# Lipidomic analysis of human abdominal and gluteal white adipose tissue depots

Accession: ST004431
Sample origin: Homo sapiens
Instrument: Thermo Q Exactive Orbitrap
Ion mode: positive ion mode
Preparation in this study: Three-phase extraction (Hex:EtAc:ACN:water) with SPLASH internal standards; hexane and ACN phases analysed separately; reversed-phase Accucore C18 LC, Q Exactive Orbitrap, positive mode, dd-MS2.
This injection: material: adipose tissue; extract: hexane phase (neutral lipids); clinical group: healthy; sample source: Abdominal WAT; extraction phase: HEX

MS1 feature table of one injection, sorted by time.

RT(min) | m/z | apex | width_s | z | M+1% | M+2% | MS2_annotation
14.94 | 645.5445 | 2.8e6 | 13 | 1 | 44 | - |
14.94 | 640.5892 | 2.7e6 | 13 | 1 | 43 | 10 | DG 36:1, C39H74O5 [M+NH4]+
15.26 | 739.5860 | 8.5e6 | 21 | 1 | 49 | 13 |
15.26 | 755.5610 | 1.9e6 | 21 | 1 | 50 | 17 |
15.30 | 708.6153 | 3.1e7 | 32 | 1 | 47 | 21 | TG 40:2, C43H78O6 [M+NH4]+
15.30 | 713.5704 | 1.7e7 | 32 | 1 | 48 | 12 | C43H78O6 [M+Na]+
15.30 | 734.6307 | 1.5e7 | 21 | 1 | 52 | - | TG 42:3, C45H80O6 [M+NH4]+
15.30 | 760.6463 | 5.0e6 | 22 | 1 | 51 | - | TG 44:4, C47H82O6 [M+NH4]+
15.30 | 729.5449 | 3.5e6 | 29 | 1 | 52 | 18 |
15.30 | 765.6020 | 2.9e6 | 41 | 1 | 50 | - |
15.34 | 606.6199 | 5.4e6 | 14 | 1 | 45 | 9 | C40H80NO2+
15.39 | 682.5999 | 5.2e7 | 14 | 1 | 46 | 11 | C41H76O6 [M+NH4]+
15.39 | 687.5548 | 2.6e7 | 14 | 1 | 45 | 12 | C41H76O6 [M+Na]+
15.39 | 703.5289 | 5.5e6 | 14 | 1 | 44 | 14 |
15.43 | 786.6623 | 4.5e6 | 19 | 1 | 50 | - | TG 46:5, C49H84O6 [M+NH4]+
15.43 | 791.6178 | 2.6e6 | 22 | 1 | 50 | - |
15.48 | 696.6153 | 2.5e6 | 49 | 1 | 44 | - | TG 39:1, C42H78O6 [M+NH4]+
15.57 | 656.5842 | 6.8e6 | 14 | 1 | 42 | 11 | C39H74O6 [M+NH4]+
15.57 | 661.5396 | 4.0e6 | 14 | 1 | 42 | - |
15.75 | 413.2673 | 4.2e6 | 322 | - | - | - |
15.75 | 722.6311 | 2.2e6 | 32 | 1 | 50 | - | TG 41:2, C44H80O6 [M+NH4]+
15.80 | 846.2947 | 7.0e6 | 14 | 1 | 83 | 72 |
16.02 | 620.6355 | 1.8e6 | 13 | 1 | 45 | - | C41H82NO2+
16.07 | 715.5858 | 3.3e7 | 19 | 1 | 47 | 13 | C43H80O6 [M+Na]+
16.07 | 731.5599 | 6.4e6 | 19 | 1 | 48 | 16 |
16.11 | 710.6310 | 8.2e7 | 38 | 1 | 48 | 15 | TG 40:1, C43H80O6 [M+NH4]+
16.15 | 684.6153 | 6.6e7 | 19 | 1 | 45 | 11 | TG 38:0, C41H78O6 [M+NH4]+
16.15 | 689.5704 | 2.1e7 | 19 | 1 | 45 | 10 | C41H78NaO6+
16.15 | 867.7059 | 5.7e6 | 22 | 1 | 52 | - |
16.15 | 705.5447 | 3.9e6 | 19 | 1 | 44 | 13 |
16.20 | 862.7506 | 8.0e6 | 22 | 1 | 60 | - |
16.20 | 812.6782 | 2.1e6 | 46 | 1 | 55 | - | TG 48:6, C51H86O6 [M+NH4]+
16.24 | 736.6464 | 1.1e8 | 24 | 1 | 51 | 15 |
16.24 | 741.6013 | 3.3e7 | 24 | 1 | 49 | - |
16.24 | 757.5758 | 6.7e6 | 24 | - | - | - |
16.24 | 914.7821 | 5.7e6 | 16 | 1 | 61 | - |
16.24 | 765.6781 | 4.5e6 | 35 | 1 | 25 | - |
16.24 | 919.7374 | 3.9e6 | 16 | 1 | 56 | - |
16.24 | 772.6458 | 2.2e6 | 14 | 1 | 48 | - |
16.29 | 836.7349 | 5.7e6 | 19 | 1 | 62 | - |
16.29 | 841.6899 | 3.8e6 | 19 | 1 | 56 | 24 |
16.29 | 838.6933 | 1.9e6 | 35 | 1 | 61 | - |
16.38 | 888.7665 | 1.2e7 | 27 | 1 | 57 | - | C55H102NO7+
16.38 | 893.7219 | 7.1e6 | 30 | 1 | 62 | - | C55H98NaO7+
16.38 | 743.6080 | 4.2e6 | 27 | 1 | 19 | - |
16.38 | 758.5794 | 3.2e6 | 30 | - | - | - |
16.38 | 746.6303 | 2.2e6 | 13 | 1 | 51 | - | C46H84NO6+
16.42 | 739.6617 | 4.2e6 | 38 | - | - | - |
16.47 | 788.6776 | 5.3e7 | 19 | 1 | 54 | 18 | TG 46:4, C49H86O6 [M+NH4]+
16.47 | 798.6617 | 4.7e6 | 13 | 1 | 51 | 18 | C50H88NO6+
16.51 | 793.6328 | 1.6e7 | 19 | 1 | 56 | 17 | C49H86NaO6+
16.51 | 809.6080 | 3.7e6 | 19 | 1 | 58 | 21 |
16.60 | 762.6624 | 8.5e7 | 16 | 1 | 53 | 16 | TG 44:3, C47H84O6 [M+NH4]+
16.60 | 767.6173 | 2.8e7 | 16 | 1 | 51 | 13 | C47H84NaO6+
16.60 | 783.5920 | 6.2e6 | 16 | 1 | 50 | 18 |
16.60 | 634.6512 | 4.6e6 | 14 | 1 | 45 | 13 | C42H84NO2+
16.65 | 814.6935 | 3.8e7 | 16 | 1 | 58 | 20 | TG 48:5, C51H88O6 [M+NH4]+
16.65 | 819.6486 | 1.3e7 | 19 | 1 | 56 | 17 | C51H88NaO6+
16.65 | 835.6235 | 3.1e6 | 19 | 1 | 53 | 19 |
16.69 | 812.6781 | 4.4e6 | 14 | 1 | 56 | - | TG 48:6, C51H86O6 [M+NH4]+
16.69 | 864.7096 | 2.0e6 | 16 | 1 | 56 | - |
16.74 | 920.3129 | 5.7e6 | 11 | 1 | 85 | 77 |
16.78 | 724.6468 | 1.2e7 | 22 | 1 | 49 | 16 | TG 41:1, C44H82O6 [M+NH4]+
16.78 | 729.6021 | 5.4e6 | 22 | 1 | 50 | 14 | C44H82NaO6+
16.83 | 698.6311 | 8.3e6 | 22 | 1 | 48 | 12 | TG 39:0, C42H80O6 [M+NH4]+
16.83 | 703.5864 | 3.7e6 | 19 | 1 | 50 | 14 | C42H80NaO6+
16.83 | 781.6334 | 3.2e6 | 32 | 1 | 54 | 11 |
16.92 | 750.6624 | 1.1e7 | 38 | 1 | 51 | - | TG 43:2, C46H84O6 [M+NH4]+
16.92 | 755.6178 | 5.2e6 | 30 | 1 | 50 | 13 | C46H84O6 [M+Na]+
17.01 | 721.5793 | 2.9e6 | 14 | 1 | 45 | - |
17.05 | 869.7209 | 5.4e6 | 40 | 1 | 58 | - |
17.05 | 699.5972 | 4.8e6 | 14 | 1 | 47 | 11 |
17.05 | 897.6956 | 3.8e6 | 16 | 1 | 63 | 23 |
17.05 | 871.7350 | 2.8e6 | 19 | 1 | 55 | 15 |
17.10 | 845.6646 | 5.6e6 | 27 | 1 | 57 | 20 |
17.10 | 871.6801 | 2.6e6 | 24 | 1 | 66 | - |
17.14 | 840.7090 | 1.5e7 | 37 | 1 | 57 | - | TG 50:6, C53H90O6 [M+NH4]+
17.14 | 843.7066 | 2.5e6 | 16 | 1 | 54 | - |
17.19 | 916.7977 | 1.7e7 | 19 | 1 | 62 | - |
17.19 | 921.7527 | 8.4e6 | 16 | 1 | 65 | - |
17.19 | 776.6776 | 7.4e6 | 46 | - | - | - | TG 45:3, C48H86O6 [M+NH4]+
17.19 | 838.7501 | 4.8e6 | 24 | 1 | 53 | - |
17.19 | 802.6925 | 4.8e6 | 40 | 1 | 53 | - | TG 47:4, C50H88O6 [M+NH4]+
17.23 | 828.7081 | 2.4e6 | 48 | - | - | - | TG 49:5, C52H90O6 [M+NH4]+
17.28 | 743.6174 | 4.4e7 | 19 | 1 | 52 | 14 |
17.28 | 895.7374 | 1.6e7 | 19 | 1 | 62 | - |
17.28 | 759.5914 | 7.6e6 | 16 | 1 | 52 | 17 |
17.28 | 521.4580 | 3.5e6 | 16 | 1 | 35 | - | C33H62O5 [M+H-H2O]+
17.28 | 738.7318 | 2.7e6 | 21 | 1 | 45 | - |
17.28 | 911.7122 | 1.9e6 | 16 | 1 | 61 | - |
17.32 | 738.6627 | 4.3e8 | 18 | 1 | 50 | 13 |
17.32 | 890.7822 | 5.4e7 | 16 | 1 | 59 | - | C55H100O7 [M+NH4]+
17.32 | 777.6808 | 4.1e6 | 48 | - | - | - |
17.32 | 493.4264 | 2.7e6 | 18 | 1 | 29 | - |
17.32 | 808.7036 | 2.1e6 | 21 | 1 | 54 | - | C49H94NO7+
17.37 | 790.6935 | 3.3e8 | 37 | 1 | 55 | 17 | TG 46:3, C49H88O6 [M+NH4]+
17.37 | 795.6485 | 3.0e7 | 39 | 1 | 53 | 15 | C49H88O6 [M+Na]+
17.37 | 811.6242 | 5.8e6 | 16 | 1 | 56 | - |
17.37 | 826.6919 | 2.8e6 | 13 | 1 | 57 | - |
17.41 | 864.7663 | 1.4e7 | 40 | 1 | 56 | - | C53H98O7 [M+NH4]+
17.41 | 467.4107 | 4.4e6 | 18 | 1 | 32 | - | C29H55O4+
17.41 | 495.4422 | 3.3e6 | 13 | 1 | 30 | - | C31H59O4+
17.41 | 465.3949 | 2.2e6 | 29 | 1 | 34 | - | C29H54O5 [M+H-H2O]+
17.41 | 519.4423 | 1.9e6 | 18 | 1 | 42 | - |
17.45 | 764.6780 | 5.3e8 | 21 | 1 | 52 | 15 |
17.45 | 712.6468 | 2.6e8 | 16 | 1 | 47 | 12 | TG 40:0, C43H82O6 [M+NH4]+
17.45 | 717.6018 | 1.8e7 | 16 | 1 | 53 | 11 | C43H82O6 [M+Na]+
17.45 | 439.3792 | 3.9e6 | 21 | 1 | 25 | - | C27H52O5 [M+H-H2O]+
17.45 | 733.5757 | 2.9e6 | 16 | 1 | 47 | 12 |
17.45 | 834.7194 | 2.8e6 | 34 | 1 | 58 | - |
17.50 | 816.7090 | 3.1e8 | 26 | 1 | 57 | 18 |
17.50 | 769.6328 | 3.9e7 | 34 | 1 | 49 | 15 |
17.50 | 800.6773 | 1.3e7 | 13 | 1 | 54 | - | C50H90NO6+
17.50 | 785.6080 | 7.9e6 | 34 | 1 | 46 | 18 |
17.50 | 523.4738 | 1.9e6 | 16 | 1 | 39 | - | C33H64O5 [M+H-H2O]+
17.54 | 918.7559 | 7.8e6 | 31 | 1 | 63 | - | C59H100NO6+
17.54 | 816.6295 | 1.9e6 | 26 | 1 | 61 | - |
17.54 | 491.4107 | 1.9e6 | 21 | 1 | 41 | - | C31H56O5 [M+H-H2O]+
17.58 | 837.6398 | 5.8e6 | 26 | 1 | 63 | 25 |
17.58 | 995.3330 | 3.2e6 | 10 | 1 | 86 | 51 |
17.58 | 994.3308 | 3.0e6 | 10 | - | - | - |
17.58 | 904.7957 | 2.8e6 | 26 | 1 | 61 | - |
17.63 | 821.6639 | 3.0e7 | 26 | 1 | 57 | 16 |
17.63 | 880.7183 | 2.3e7 | 11 | 1 | 68 | 23 |
17.63 | 854.7252 | 2.2e6 | 37 | 1 | 62 | - | TG 51:6, C54H92O6 [M+NH4]+
17.63 | 774.6632 | 2.2e6 | 13 | 1 | 61 | - | C48H84O6 [M+NH4]+
17.63 | 885.6724 | 1.9e6 | 11 | 1 | 76 | - |
17.72 | 868.7406 | 1.0e8 | 42 | 1 | 59 | - | TG 52:6, C55H94O6 [M+NH4]+
17.72 | 866.7247 | 1.1e7 | 55 | 1 | 60 | - | TG 52:7, C55H92O6 [M+NH4]+
17.72 | 860.7347 | 2.1e6 | 26 | 1 | 67 | - |
17.72 | 1130.3176 | 1.9e6 | 13 | 1 | 57 | 34 |
17.76 | 842.7247 | 1.9e8 | 24 | 1 | 59 | 19 | TG 50:5, C53H92O6 [M+NH4]+
17.76 | 847.6799 | 2.1e7 | 23 | 1 | 57 | - | C53H92NaO6+
17.76 | 878.7796 | 2.3e6 | 37 | 1 | 62 | - |
17.80 | 863.6546 | 4.1e6 | 26 | 1 | 79 | - |
17.84 | 840.7095 | 1.9e7 | 13 | 1 | 58 | - | TG 50:6, C53H90O6 [M+NH4]+
17.84 | 892.7408 | 1.1e7 | 21 | 1 | 64 | - | TG 54:8, C57H94O6 [M+NH4]+
17.84 | 845.6659 | 2.4e6 | 13 | 1 | 61 | - |
17.89 | 894.7565 | 1.2e8 | 29 | 1 | 62 | 21 |
17.89 | 752.6783 | 7.1e7 | 18 | 1 | 50 | 15 | TG 43:1, C46H86O6 [M+NH4]+
17.89 | 886.7499 | 2.8e6 | 31 | 1 | 62 | - |
17.93 | 804.7097 | 4.9e7 | 21 | 1 | 54 | 17 | TG 47:3, C50H90O6 [M+NH4]+
17.93 | 899.7114 | 1.7e7 | 26 | 1 | 63 | 21 |
17.93 | 757.6336 | 1.1e7 | 16 | 1 | 50 | 14 |
17.93 | 920.8257 | 8.6e6 | 29 | 1 | 52 | 18 |
17.93 | 809.6652 | 8.0e6 | 24 | 1 | 51 | 15 |
17.93 | 944.7718 | 5.3e6 | 24 | 1 | 71 | - | TG 58:10, C61H98O6 [M+NH4]+
17.93 | 915.6856 | 4.4e6 | 26 | 1 | 59 | 24 |
17.93 | 773.6074 | 2.0e6 | 16 | 1 | 51 | 16 |
17.98 | 778.6941 | 5.4e7 | 31 | 1 | 52 | 17 | TG 45:2, C48H88O6 [M+NH4]+
17.98 | 918.8133 | 1.3e7 | 45 | 1 | 64 | - |
18.02 | 726.6627 | 3.3e7 | 16 | 1 | 48 | 13 | TG 41:0, C44H84O6 [M+NH4]+
18.02 | 783.6494 | 9.2e6 | 26 | 1 | 56 | 15 | C48H88O6 [M+Na]+
18.02 | 731.6181 | 5.5e6 | 16 | 1 | 50 | 12 |
18.02 | 924.7715 | 3.5e6 | 24 | 1 | 71 | - |
18.11 | 873.6958 | 1.6e7 | 37 | 1 | 61 | 20 |
18.11 | 889.6705 | 3.8e6 | 37 | 1 | 61 | - |
18.11 | 861.6957 | 1.9e6 | 24 | 1 | 63 | - |
18.15 | 892.7979 | 2.5e7 | 24 | 1 | 58 | - | C55H106NO7+
18.15 | 897.7575 | 1.2e7 | 31 | 1 | 60 | 37 |
18.15 | 923.7712 | 5.5e6 | 32 | - | - | - |
18.15 | 835.6808 | 3.8e6 | 26 | 1 | 50 | 16 | C52H92O6 [M+Na]+
18.15 | 925.7263 | 2.9e6 | 21 | 1 | 60 | 31 |
18.20 | 830.7248 | 2.2e7 | 32 | 1 | 58 | - | TG 49:4, C52H92O6 [M+NH4]+
18.20 | 918.7566 | 6.7e6 | 16 | 1 | 65 | - | C59H100NO6+
18.24 | 882.7551 | 8.8e6 | 16 | 1 | 62 | - | TG 53:6, C56H96O6 [M+NH4]+
18.28 | 797.6640 | 4.5e7 | 13 | 1 | 54 | 16 |
18.28 | 866.7807 | 5.7e6 | 18 | 1 | 57 | 30 |
18.28 | 947.7924 | 4.2e6 | 18 | - | - | - |
18.28 | 862.7499 | 2.6e6 | 16 | 1 | 50 | - |
18.33 | 856.7404 | 1.9e7 | 29 | 1 | 63 | - | TG 51:5, C54H94O6 [M+NH4]+
18.33 | 813.6386 | 7.4e6 | 13 | 1 | 49 | 22 |
18.33 | 792.6335 | 6.9e6 | 29 | - | - | - |
18.33 | 792.7863 | 5.8e6 | 31 | - | - | - |
18.33 | 792.6487 | 5.2e6 | 29 | 1 | 46 | - |
18.33 | 792.6112 | 2.4e6 | 29 | 1 | 58 | - |
18.33 | 932.8303 | 2.1e6 | 16 | 1 | 70 | - |
18.37 | 836.7341 | 5.8e6 | 16 | 1 | 58 | 21 |
18.41 | 818.6622 | 7.3e6 | 16 | 1 | 62 | 19 |
18.41 | 839.6540 | 6.3e6 | 26 | 1 | 49 | 24 |
18.41 | 549.4897 | 5.2e6 | 13 | 1 | 39 | - |
18.41 | 787.6244 | 4.4e6 | 16 | 1 | 45 | 19 |
18.41 | 601.5218 | 2.5e6 | 13 | 1 | 63 | - | C39H70O5 [M+H-H2O]+
18.41 | 891.6682 | 2.4e6 | 26 | - | - | - |
18.46 | 818.7248 | 1.3e9 | 21 | 1 | 57 | 17 |
18.46 | 766.6941 | 9.5e8 | 16 | 1 | 52 | 14 | TG 44:1, C47H88O6 [M+NH4]+
18.46 | 823.6795 | 3.9e7 | 29 | 1 | 56 | 18 | C51H92O6 [M+Na]+
18.46 | 771.6487 | 2.9e7 | 16 | 1 | 51 | 17 | C47H88O6 [M+Na]+
18.46 | 521.4578 | 7.1e6 | 18 | 1 | 43 | - | C33H62O5 [M+H-H2O]+
18.46 | 493.4261 | 6.8e6 | 21 | 1 | 41 | - | C31H57O4+
18.46 | 906.8109 | 3.8e6 | 13 | 1 | 70 | - |
18.50 | 818.8059 | 7.2e6 | 26 | 1 | 66 | 21 |
18.50 | 818.7883 | 4.4e6 | 31 | 1 | 57 | - |
18.50 | 577.5196 | 3.5e6 | 13 | 1 | 35 | - | C37H69O4+
18.55 | 547.4731 | 3.4e6 | 31 | - | - | - | C35H63O4+
18.59 | 792.7096 | 9.3e8 | 31 | 1 | 54 | 16 | TG 46:2, C49H90O6 [M+NH4]+
18.59 | 740.6782 | 3.9e8 | 16 | 1 | 49 | 13 |
18.59 | 495.4424 | 7.4e6 | 16 | 1 | 31 | 7 | C31H59O4+
18.59 | 467.4107 | 5.9e6 | 23 | 1 | 31 | - | C29H55O4+
18.59 | 523.4736 | 4.7e6 | 13 | 1 | 26 | - |
18.59 | 793.6360 | 3.9e6 | 31 | - | - | - |
18.59 | 519.4419 | 3.9e6 | 26 | 1 | 40 | - |
18.59 | 793.7889 | 3.0e6 | 31 | - | - | - |
18.59 | 575.5056 | 2.9e6 | 16 | 1 | 46 | - | C37H67O4+
18.63 | 745.6331 | 1.2e7 | 16 | 1 | 61 | 14 |
18.63 | 740.7473 | 2.3e6 | 13 | - | - | - |
18.68 | 587.5546 | 2.1e6 | 13 | 1 | 34 | - |
18.72 | 844.8247 | 4.5e6 | 37 | 1 | 55 | - |
18.72 | 844.8081 | 2.8e6 | 34 | 1 | 67 | - |
18.72 | 914.7826 | 2.0e6 | 39 | 1 | 63 | 43 |
18.76 | 896.7715 | 6.8e8 | 18 | 1 | 62 | 21 | TG 54:6, C57H98O6 [M+NH4]+
18.76 | 844.7404 | 6.7e8 | 37 | 1 | 59 | 18 | TG 50:4, C53H94O6 [M+NH4]+
18.76 | 849.6956 | 2.4e7 | 39 | 1 | 60 | - | C53H94NaO6+
18.76 | 865.6681 | 3.8e6 | 37 | 1 | 65 | - |
18.81 | 901.7264 | 2.6e7 | 18 | 1 | 64 | 20 |
18.81 | 946.7873 | 2.4e7 | 18 | 1 | 70 | - |
18.81 | 917.7033 | 5.5e6 | 16 | 1 | 61 | - |
18.81 | 896.6980 | 3.7e6 | 13 | - | - | - |
18.85 | 754.6937 | 5.6e7 | 16 | 1 | 49 | - | TG 43:0, C46H88O6 [M+NH4]+
18.85 | 888.7672 | 6.4e6 | 18 | 1 | 50 | - | C55H98O7 [M+NH4]+
18.85 | 909.7719 | 2.3e6 | 47 | - | - | - |
18.89 | 870.7563 | 8.7e8 | 16 | 1 | 60 | - | TG 52:5, C55H96O6 [M+NH4]+
18.89 | 853.7313 | 1.9e6 | 18 | - | - | - |
18.94 | 875.7108 | 3.4e7 | 21 | 1 | 60 | - | C55H96O6 [M+Na]+
18.94 | 868.7406 | 2.9e7 | 13 | 1 | 62 | - | TG 52:6, C55H94O6 [M+NH4]+
18.94 | 891.6865 | 6.0e6 | 29 | 1 | 70 | - |
18.94 | 752.6754 | 3.5e6 | 18 | 1 | 42 | - | TG 43:1, C46H86O6 [M+NH4]+
18.94 | 870.8257 | 3.0e6 | 13 | 1 | 74 | - |
18.98 | 920.7714 | 6.5e7 | 16 | 1 | 65 | - |
18.98 | 908.7724 | 3.6e6 | 47 | - | - | - | TG 55:7, C58H98O6 [M+NH4]+
18.98 | 926.7328 | 2.7e6 | 13 | - | - | - |
18.98 | 925.7247 | 2.7e6 | 18 | - | - | - |
18.98 | 972.7997 | 2.2e6 | 18 | 1 | 58 | - | C63H106NO6+
19.02 | 780.7096 | 1.9e8 | 16 | 1 | 52 | 15 | TG 45:1, C48H90O6 [M+NH4]+
19.02 | 785.6641 | 1.1e7 | 13 | 1 | 50 | 15 | C48H90NaO6+
19.07 | 832.7409 | 1.9e8 | 18 | 1 | 57 | 18 | TG 49:3, C52H94O6 [M+NH4]+
19.07 | 837.6954 | 1.0e7 | 16 | 1 | 64 | 18 |
19.07 | 912.7629 | 2.2e6 | 13 | 1 | 61 | - |
19.11 | 806.7254 | 1.8e8 | 29 | 1 | 56 | 17 | TG 47:2, C50H92O6 [M+NH4]+
19.11 | 884.7713 | 6.2e7 | 18 | 1 | 60 | 23 |
19.11 | 811.6809 | 1.1e7 | 26 | 1 | 56 | 16 | C50H92NaO6+
19.11 | 889.7266 | 3.6e6 | 18 | 1 | 61 | 22 |
19.11 | 804.7805 | 3.0e6 | 13 | 1 | 56 | - |
19.15 | 858.7561 | 1.4e8 | 26 | 1 | 60 | 20 | TG 51:4, C54H96O6 [M+NH4]+
19.15 | 754.6938 | 8.1e7 | 13 | 1 | 52 | 14 | TG 43:0, C46H88O6 [M+NH4]+
19.15 | 863.7115 | 9.8e6 | 16 | 1 | 50 | 17 | C54H96O6 [M+Na]+
19.15 | 759.6498 | 4.8e6 | 13 | 1 | 51 | - | C46H88NaO6+
19.20 | 948.8025 | 4.6e7 | 16 | 1 | 70 | 27 |
19.20 | 953.7559 | 2.9e6 | 13 | 1 | 79 | - |
19.20 | 934.7873 | 2.1e6 | 16 | 1 | 79 | - | TG 57:8, C60H100O6 [M+NH4]+
19.20 | 943.7078 | 2.0e6 | 31 | - | - | - |
19.24 | 922.7871 | 2.1e8 | 18 | 1 | 65 | 23 | TG 56:7, C59H100O6 [M+NH4]+
19.24 | 927.7422 | 1.0e7 | 18 | 1 | 68 | 24 |
19.24 | 920.8276 | 5.2e6 | 21 | 1 | 67 | - |
19.28 | 851.7107 | 4.3e7 | 13 | 1 | 62 | 20 | C53H96O6 [M+Na]+
19.28 | 867.6839 | 6.1e6 | 13 | 1 | 57 | 25 |
19.28 | 910.7870 | 5.9e6 | 21 | 1 | 66 | 23 | TG 55:6, C58H100O6 [M+NH4]+
19.28 | 919.6978 | 4.2e6 | 10 | 1 | 38 | - |
19.37 | 575.5046 | 5.5e6 | 37 | - | - | - | C37H67O4+
19.37 | 603.5359 | 3.7e6 | 13 | 1 | 36 | - | C39H71O4+
19.41 | 820.7414 | 1.6e9 | 18 | 1 | 56 | 17 | TG 48:2, C51H94O6 [M+NH4]+
19.41 | 825.6958 | 3.2e7 | 16 | 1 | 61 | 18 | C51H94O6 [M+Na]+
19.41 | 521.4581 | 9.3e6 | 26 | 1 | 41 | - | C33H62O5 [M+H-H2O]+
19.41 | 841.6687 | 3.5e6 | 16 | 1 | 53 | - | C51H94KO6+
19.46 | 820.8054 | 5.6e6 | 34 | 1 | 61 | - |
19.46 | 820.8680 | 2.2e6 | 31 | - | - | - |
19.50 | 547.4738 | 5.8e6 | 37 | 1 | 46 | - | C35H63O4+
19.54 | 799.6798 | 1.5e7 | 16 | 1 | 57 | 18 |
19.54 | 846.8418 | 9.7e6 | 29 | 1 | 62 | - |
19.54 | 577.5210 | 5.1e6 | 13 | 1 | 38 | - |
19.54 | 601.5205 | 3.7e6 | 16 | 1 | 43 | - | C39H69O4+
19.54 | 847.8679 | 2.4e6 | 26 | - | - | - |
19.59 | 846.7565 | 1.7e9 | 29 | 1 | 60 | 19 | TG 50:3, C53H96O6 [M+NH4]+
19.59 | 794.7256 | 1.0e9 | 16 | 1 | 55 | 15 |
19.59 | 898.7872 | 9.3e8 | 24 | 1 | 63 | 21 | TG 54:5, C57H100O6 [M+NH4]+
19.59 | 903.7430 | 1.3e7 | 42 | 1 | 65 | - | C57H100O6 [M+Na]+
19.59 | 549.4892 | 9.5e6 | 21 | 1 | 38 | - | C35H66O5 [M+H-H2O]+
19.59 | 847.6920 | 5.5e6 | 18 | - | - | - |
19.59 | 573.4895 | 2.8e6 | 26 | 1 | 43 | - |
19.59 | 829.7302 | 2.5e6 | 21 | - | - | - | C53H97O6+
19.59 | 881.7624 | 2.4e6 | 18 | - | - | - |
19.59 | 847.6509 | 2.3e6 | 26 | - | - | - |
19.59 | 815.6548 | 2.1e6 | 18 | - | - | - |
19.72 | 872.6840 | 1.2e7 | 26 | 1 | 61 | - |
19.72 | 872.7013 | 9.9e6 | 24 | 1 | 62 | - |
19.72 | 576.5089 | 2.8e6 | 39 | - | - | - |
19.76 | 768.7096 | 3.9e8 | 13 | 1 | 53 | 15 |
19.76 | 948.8035 | 1.6e7 | 18 | 1 | 64 | - |
19.76 | 523.4739 | 8.1e6 | 16 | 1 | 42 | 7 | C33H64O5 [M+H-H2O]+
19.76 | 495.4418 | 5.8e6 | 26 | 1 | 32 | - | C31H59O4+
19.76 | 872.6579 | 4.1e6 | 39 | - | - | - |
19.76 | 855.7414 | 2.9e6 | 21 | - | - | - |
19.76 | 599.5054 | 2.3e6 | 29 | 1 | 48 | - |
19.76 | 872.6334 | 1.9e6 | 24 | - | - | - |
19.81 | 773.6668 | 7.2e6 | 16 | 1 | 53 | 15 |
19.81 | 872.8861 | 3.9e6 | 29 | 1 | 65 | - |
19.81 | 872.9361 | 1.8e6 | 18 | - | - | - |
19.85 | 872.7721 | 1.7e9 | 26 | 1 | 61 | 20 |
19.85 | 806.7232 | 3.8e6 | 18 | - | - | - | TG 47:2, C50H92O6 [M+NH4]+
19.89 | 877.7268 | 3.7e7 | 26 | 1 | 57 | - |
19.89 | 893.7026 | 5.2e6 | 21 | 1 | 53 | - |
19.94 | 922.7870 | 1.1e8 | 16 | 1 | 65 | - |
19.94 | 927.7414 | 2.6e6 | 13 | 1 | 73 | - |
19.94 | 945.7095 | 2.0e6 | 16 | - | - | - |
19.98 | 834.7569 | 4.8e8 | 23 | 1 | 57 | 18 | TG 49:2, C52H96O6 [M+NH4]+
19.98 | 782.7254 | 7.0e7 | 13 | 1 | 53 | - | TG 45:0, C48H92O6 [M+NH4]+
20.02 | 886.7871 | 2.0e8 | 23 | 1 | 62 | 20 | TG 53:4, C56H100O6 [M+NH4]+
20.02 | 839.7116 | 1.5e7 | 23 | 1 | 52 | 17 |
20.02 | 891.7418 | 5.6e6 | 23 | 1 | 60 | 20 |
20.02 | 780.7085 | 5.3e6 | 13 | 1 | 60 | - | TG 45:1, C48H90O6 [M+NH4]+
20.02 | 834.8396 | 2.6e6 | 26 | - | - | - |
20.02 | 846.6720 | 2.4e6 | 16 | - | - | - |
20.02 | 834.8229 | 1.9e6 | 21 | - | - | - |
20.07 | 896.7717 | 3.2e7 | 13 | 1 | 68 | - | TG 54:6, C57H98O6 [M+NH4]+
20.07 | 752.7171 | 2.0e6 | 21 | 1 | 49 | - | C47H94NO5+
20.11 | 860.6851 | 3.6e6 | 18 | 1 | 65 | - |
20.11 | 563.5041 | 2.2e6 | 16 | 1 | 47 | - | C36H68O5 [M+H-H2O]+
20.15 | 860.7723 | 6.0e8 | 16 | 1 | 60 | 19 | TG 51:3, C54H98O6 [M+NH4]+
20.15 | 808.7412 | 4.3e8 | 16 | 1 | 55 | 16 |
20.15 | 950.8183 | 7.4e7 | 21 | 1 | 67 | 25 | TG 58:7, C61H104O6 [M+NH4]+
20.15 | 865.7268 | 2.1e7 | 13 | 1 | 57 | 18 |
20.15 | 813.6961 | 1.6e7 | 16 | 1 | 53 | 15 |
20.15 | 976.8326 | 3.1e6 | 18 | 1 | 70 | - | TG 60:8, C63H106O6 [M+NH4]+
20.15 | 936.8054 | 2.9e6 | 26 | 1 | 55 | - | TG 57:7, C60H102O6 [M+NH4]+
20.15 | 955.7734 | 2.6e6 | 16 | 1 | 59 | 17 | C61H104NaO6+
20.15 | 881.6995 | 2.3e6 | 13 | 1 | 68 | - |
20.20 | 924.8030 | 4.4e8 | 16 | 1 | 65 | 22 | TG 56:6, C59H102O6 [M+NH4]+
20.20 | 912.8029 | 2.6e7 | 18 | 1 | 62 | 20 | TG 55:5, C58H102O6 [M+NH4]+
20.20 | 929.7577 | 1.6e7 | 13 | 1 | 62 | 20 | C59H102O6 [M+Na]+
20.20 | 391.2853 | 2.1e6 | 37 | 1 | 31 | - |
20.20 | 945.7339 | 2.1e6 | 10 | 1 | 75 | - |
20.24 | 938.8166 | 2.7e6 | 24 | 1 | 69 | 24 |
20.24 | 924.7258 | 1.8e6 | 10 | - | - | - |
20.28 | 782.7253 | 7.7e7 | 13 | 1 | 57 | 15 | TG 45:0, C48H92O6 [M+NH4]+
20.28 | 947.7319 | 3.0e6 | 10 | - | - | - |
20.28 | 787.6806 | 2.6e6 | 10 | - | - | - | C48H92NaO6+
20.33 | 879.7420 | 4.7e7 | 10 | 1 | 56 | 17 |
20.33 | 895.7170 | 5.3e6 | 10 | 1 | 46 | 22 |
20.37 | 575.5049 | 1.3e7 | 42 | 1 | 44 | - | C37H67O4+
20.37 | 874.8592 | 1.3e7 | 10 | - | - | - |
20.37 | 875.8799 | 7.5e6 | 39 | - | - | - |
20.37 | 874.9030 | 5.7e6 | 13 | - | - | - |
20.42 | 603.5366 | 5.8e6 | 16 | 1 | 53 | 12 | C39H71O4+
20.42 | 921.7273 | 2.1e6 | 16 | 1 | 55 | - |
20.46 | 900.8028 | 1.8e9 | 13 | 1 | 63 | 21 |
20.46 | 905.7570 | 1.4e7 | 16 | 1 | 75 | 23 |
20.50 | 848.7727 | 1.9e9 | 16 | 1 | 59 | 18 | TG 50:2, C53H98O6 [M+NH4]+
20.50 | 853.7277 | 1.7e7 | 16 | 1 | 61 | 21 | C53H98O6 [M+Na]+
20.50 | 900.7288 | 9.6e6 | 13 | 1 | 53 | - |
20.50 | 831.7437 | 2.5e6 | 11 | 1 | 41 | - | C53H99O6+
20.55 | 549.4892 | 1.0e7 | 32 | 1 | 43 | - | C35H66O5 [M+H-H2O]+
20.55 | 848.8405 | 8.8e6 | 37 | 1 | 55 | - |
20.63 | 874.6492 | 4.2e6 | 16 | - | - | - |
20.63 | 874.6245 | 2.0e6 | 16 | - | - | - |
20.68 | 874.7879 | 2.8e9 | 18 | 1 | 60 | 19 |
20.68 | 822.6930 | 8.6e6 | 16 | 1 | 57 | - |
20.68 | 822.6764 | 8.6e6 | 16 | 1 | 59 | - |
20.68 | 577.5206 | 7.8e6 | 29 | 1 | 47 | 10 | C37H69O4+
20.68 | 601.5206 | 6.7e6 | 32 | 1 | 41 | - | C39H69O4+
20.68 | 857.7632 | 2.9e6 | 16 | - | - | - |
20.68 | 895.7177 | 2.4e6 | 21 | - | - | - |
20.72 | 822.7570 | 1.2e9 | 18 | 1 | 57 | 16 | TG 48:1, C51H96O6 [M+NH4]+
20.72 | 874.8761 | 1.5e7 | 24 | - | - | - |
20.72 | 880.7448 | 1.2e7 | 37 | 1 | 32 | - |
20.72 | 874.8588 | 1.1e7 | 21 | - | - | - |
20.77 | 827.7112 | 1.3e7 | 31 | 1 | 59 | 18 | C51H96O6 [M+Na]+
20.77 | 822.8209 | 4.8e6 | 21 | 1 | 69 | - |
20.77 | 822.8613 | 3.0e6 | 13 | - | - | - |
20.81 | 848.9046 | 1.9e6 | 18 | - | - | - |
20.85 | 853.7275 | 1.9e7 | 24 | 1 | 59 | 16 | C53H98O6 [M+Na]+
20.85 | 856.7764 | 3.4e6 | 26 | 1 | 49 | - |
20.85 | 869.7025 | 2.4e6 | 16 | 1 | 53 | - |
20.90 | 523.4735 | 1.3e7 | 18 | 1 | 34 | 9 | C33H64O5 [M+H-H2O]+
20.90 | 551.5050 | 8.3e6 | 18 | 1 | 39 | 9 |
20.90 | 938.8165 | 2.1e6 | 21 | - | - | - | TG 57:6, C60H104O6 [M+NH4]+
20.94 | 796.7411 | 6.3e8 | 16 | 1 | 55 | 15 | TG 46:0, C49H94O6 [M+NH4]+
20.94 | 952.8338 | 2.7e7 | 34 | 1 | 71 | - | TG 58:6, C61H106O6 [M+NH4]+
20.94 | 801.6961 | 1.1e7 | 18 | 1 | 59 | 19 | C49H94NaO6+
20.98 | 834.7556 | 1.1e7 | 16 | 1 | 66 | - | TG 49:2, C52H96O6 [M+NH4]+
20.98 | 886.7866 | 7.4e6 | 23 | 1 | 60 | - | TG 53:4, C56H100O6 [M+NH4]+
20.98 | 906.7588 | 5.1e6 | 29 | - | - | - |
20.98 | 912.8015 | 4.3e6 | 21 | - | - | - | TG 55:5, C58H102O6 [M+NH4]+
21.03 | 950.8184 | 1.0e7 | 16 | 1 | 67 | - |
21.07 | 862.7879 | 1.1e9 | 13 | 1 | 60 | 19 | TG 51:2, C54H100O6 [M+NH4]+
21.07 | 926.8184 | 2.0e8 | 16 | 1 | 64 | - | TG 56:5, C59H104O6 [M+NH4]+
21.07 | 914.8179 | 5.5e7 | 23 | 1 | 59 | 22 | TG 55:4, C58H104O6 [M+NH4]+
21.07 | 867.7424 | 2.8e7 | 16 | 1 | 56 | 18 |
21.07 | 563.5049 | 5.2e6 | 23 | 1 | 45 | - | C36H68O5 [M+H-H2O]+
21.07 | 931.7741 | 4.7e6 | 16 | 1 | 69 | - | C59H104O6 [M+Na]+
21.07 | 863.7226 | 3.1e6 | 10 | - | - | - |
21.07 | 978.8489 | 3.1e6 | 23 | 1 | 75 | 32 | TG 60:7, C63H108O6 [M+NH4]+
21.07 | 883.7169 | 2.6e6 | 16 | 1 | 55 | - | C54H100KO6+
21.07 | 935.7300 | 2.1e6 | 16 | 1 | 61 | - |
21.11 | 810.7566 | 1.3e8 | 13 | 1 | 58 | 18 |
21.11 | 860.7718 | 1.9e7 | 13 | 1 | 56 | - | TG 51:3, C54H98O6 [M+NH4]+
21.11 | 832.7777 | 6.6e6 | 21 | 1 | 56 | - |
21.11 | 815.7118 | 3.5e6 | 13 | 1 | 66 | 27 |
21.11 | 589.5204 | 2.2e6 | 21 | 1 | 38 | - | C38H69O4+
21.16 | 780.7458 | 6.5e6 | 16 | 1 | 59 | 11 | C49H94O5 [M+NH4]+
21.20 | 888.8029 | 3.6e8 | 29 | 1 | 64 | 22 | TG 53:3, C56H102O6 [M+NH4]+
